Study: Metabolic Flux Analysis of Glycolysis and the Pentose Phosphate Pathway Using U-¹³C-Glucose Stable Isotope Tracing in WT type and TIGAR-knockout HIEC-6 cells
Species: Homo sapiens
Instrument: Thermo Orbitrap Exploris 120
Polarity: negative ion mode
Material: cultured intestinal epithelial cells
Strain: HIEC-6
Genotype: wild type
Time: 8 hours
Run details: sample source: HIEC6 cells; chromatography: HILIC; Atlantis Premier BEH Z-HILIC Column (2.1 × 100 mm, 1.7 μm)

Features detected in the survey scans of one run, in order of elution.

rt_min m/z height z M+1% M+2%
5.33 113.926 2.2e5 - - -
5.33 199.986 2.0e5 - - -
5.33 178.844 2.0e5 - - -
5.33 430.002 1.9e5 - - -
5.33 137.986 1.9e5 - - -
5.33 112.012 1.8e5 - - -
5.33 117.919 1.7e5 - - -
5.33 266.005 1.6e5 - - -
5.34 350.016 1.5e6 - - -
5.34 168.028 1.5e6 1 12 -
5.34 202.079 1.4e6 1 14 -
5.34 201.981 1.2e6 1 11 -
5.34 246.971 1.0e6 - - -
5.34 84.939 1.0e6 - - -
5.34 132.030 8.8e5 - - -
5.34 111.009 7.5e5 - - -
5.34 372.963 5.6e5 1 15 -
5.34 218.067 4.4e5 - - -
5.34 221.077 3.9e5 - - -
5.34 225.981 3.7e5 - - -
5.34 244.974 3.6e5 - - -
5.34 103.949 2.9e5 - - -
5.34 140.981 2.8e5 - - -
5.34 337.050 2.5e5 - - -
5.34 203.056 2.3e5 - - -
5.34 341.076 2.1e5 - - -
5.34 133.052 2.0e5 - - -
5.34 169.974 2.0e5 - - -
5.34 317.992 1.9e5 - - -
5.34 168.967 1.9e5 - - -
5.34 550.062 1.8e5 - - -
5.34 204.051 1.8e5 - - -
5.34 250.988 1.7e5 - - -
5.34 332.056 1.7e5 - - -
5.34 152.002 1.7e5 - - -
5.34 575.969 1.6e5 - - -
5.34 173.009 5.0e5 - - -
5.34 239.077 4.3e5 - - -
5.34 339.002 2.4e5 - - -
5.34 530.087 2.3e5 - - -
